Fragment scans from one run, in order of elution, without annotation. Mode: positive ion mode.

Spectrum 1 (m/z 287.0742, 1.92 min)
287.075 999
179.051 107
207.059 95
229.090 95
164.078 88
149.061 78
158.095 78
143.037 76
262.944 74
130.998 71

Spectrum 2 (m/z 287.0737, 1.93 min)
287.074 999
121.032 132
262.948 124
242.054 100
259.910 92
177.059 87
285.051 84
146.074 79
149.133 79
254.033 79

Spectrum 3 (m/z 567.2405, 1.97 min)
567.240 999
481.206 459
259.119 197
439.186 120
482.208 78
302.124 70
421.175 58
337.102 52
303.125 43
379.158 40

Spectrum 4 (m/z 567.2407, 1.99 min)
567.242 999
481.202 765
259.121 272
302.126 227
284.108 182
482.213 172
439.183 154
463.203 150
177.049 144
565.145 127

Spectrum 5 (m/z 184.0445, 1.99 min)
159.968 999
97.970 306
113.968 283
128.166 184
86.061 174
108.033 174
175.044 170
152.021 160
177.978 160
141.956 122

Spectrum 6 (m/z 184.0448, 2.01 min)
159.971 999
97.966 340
177.985 156
143.997 153
170.042 150
115.979 139
133.984 139
113.965 136
91.057 129
131.974 116

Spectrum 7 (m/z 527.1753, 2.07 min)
527.176 999
177.052 116
525.220 103
525.260 79
525.165 78
337.106 62
331.156 48
196.034 47
231.121 44
261.024 44

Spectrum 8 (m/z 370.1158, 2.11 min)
127.034 999
265.081 902
332.069 874
177.055 846
248.085 666
334.099 624
152.072 597
351.109 555
354.216 555
249.099 513

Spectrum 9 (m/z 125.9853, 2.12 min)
84.960 999
102.969 291
124.038 117
97.006 100

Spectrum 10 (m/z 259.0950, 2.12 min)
259.098 999
229.049 441
243.101 425
234.940 361
205.053 315
217.044 258
161.060 235
193.049 186
201.053 186
244.087 182

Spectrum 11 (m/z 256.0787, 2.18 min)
207.136 999
256.080 759
219.021 641
189.129 558
147.118 519
191.026 504
202.988 401
177.007 397
98.976 372
244.995 362

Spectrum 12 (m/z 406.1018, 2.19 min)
406.103 999
395.066 206
85.028 187
333.074 181
377.052 152
334.079 114
344.022 110
145.050 100
325.078 79
153.017 77

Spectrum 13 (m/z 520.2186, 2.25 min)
207.065 999
520.216 675
175.039 220
152.108 212
121.063 125
351.104 103
176.042 96
245.106 84
337.163 82
147.047 70

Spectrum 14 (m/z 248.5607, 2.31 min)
151.039 999
237.056 340
203.020 287
246.050 265
177.003 244
221.035 225
185.017 184
127.037 175
143.001 165
128.042 156

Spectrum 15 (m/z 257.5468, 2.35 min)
229.052 999
234.950 861
252.950 746
219.017 723
205.049 712
254.043 712
217.048 678
85.026 586
217.089 551
189.060 482

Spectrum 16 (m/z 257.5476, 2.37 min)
229.048 999
189.052 699
243.099 588
234.949 533
254.044 533
213.049 511
227.064 511
177.009 500
201.056 455
123.118 422

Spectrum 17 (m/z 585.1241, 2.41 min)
585.121 999
177.053 826
199.036 628
409.072 579
287.053 232
208.066 223
233.075 208
207.065 193
257.045 188
564.474 188

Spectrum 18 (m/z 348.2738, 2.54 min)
348.276 999
346.245 115
273.070 100
328.093 100
244.014 75
337.669 74
312.248 70
90.055 58
294.241 57
243.060 55

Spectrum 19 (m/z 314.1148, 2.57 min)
149.058 999
137.060 241
208.123 192
296.116 188
136.008 167
295.077 159
227.169 155
85.064 143
246.084 143
281.062 143

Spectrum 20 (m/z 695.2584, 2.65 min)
299.116 999
281.107 573
317.126 375
505.246 298
695.254 221
471.127 209
263.094 184
341.125 176
591.244 168
385.112 156

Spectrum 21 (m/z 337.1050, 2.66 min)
337.104 999
271.060 239
272.062 105
269.082 76
318.069 65
296.089 60
235.063 55
116.985 51
175.093 49
316.914 45

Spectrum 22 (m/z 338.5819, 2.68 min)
271.057 999
318.071 375
337.046 212
175.119 208
225.035 176
226.066 145
299.135 145
272.067 140
116.990 127
276.977 127

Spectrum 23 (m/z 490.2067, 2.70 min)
328.158 999
490.210 848
177.054 640
227.162 342
85.027 221
121.063 200
145.049 182
145.030 163
209.157 137
483.139 130

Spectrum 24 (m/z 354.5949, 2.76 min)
343.088 999
334.082 746
303.088 541
325.074 477
177.055 347
153.017 276
304.095 175
237.027 164
207.018 151
219.014 121

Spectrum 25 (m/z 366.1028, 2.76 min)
343.086 999
303.087 660
325.077 634
334.081 614
177.055 280
153.018 233
219.018 155
237.029 118
304.091 116
207.068 109

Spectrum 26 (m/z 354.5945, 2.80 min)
343.087 999
334.080 514
303.088 485
325.075 464
201.008 314
203.027 275
177.058 264
237.029 246
85.029 210
302.069 196

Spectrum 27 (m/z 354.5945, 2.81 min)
301.071 999
343.085 765
325.079 701
153.019 426
143.001 362
177.055 302
177.014 252
333.078 247
334.083 229
237.029 225

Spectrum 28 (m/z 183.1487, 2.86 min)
156.139 999
183.147 777
159.966 120
113.963 108
170.044 91
177.984 88
138.016 65
144.987 65
93.072 51
177.047 51

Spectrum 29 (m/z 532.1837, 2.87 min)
367.117 999
385.133 972
201.054 932
335.095 703
447.122 452
355.124 376
235.076 300
386.128 296
530.188 278
251.130 273

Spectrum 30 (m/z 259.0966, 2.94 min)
259.094 999
205.049 195
252.950 165
243.104 138
247.086 135
229.047 121
189.057 114
217.045 110
219.015 109
203.071 86

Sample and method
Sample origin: Citrus sinensis
Mass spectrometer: maXis 4G
Preparation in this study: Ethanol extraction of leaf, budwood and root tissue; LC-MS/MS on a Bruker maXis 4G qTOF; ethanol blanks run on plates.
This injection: material: Leaf; strain: Hamlin scion; extract: ethanol
Project: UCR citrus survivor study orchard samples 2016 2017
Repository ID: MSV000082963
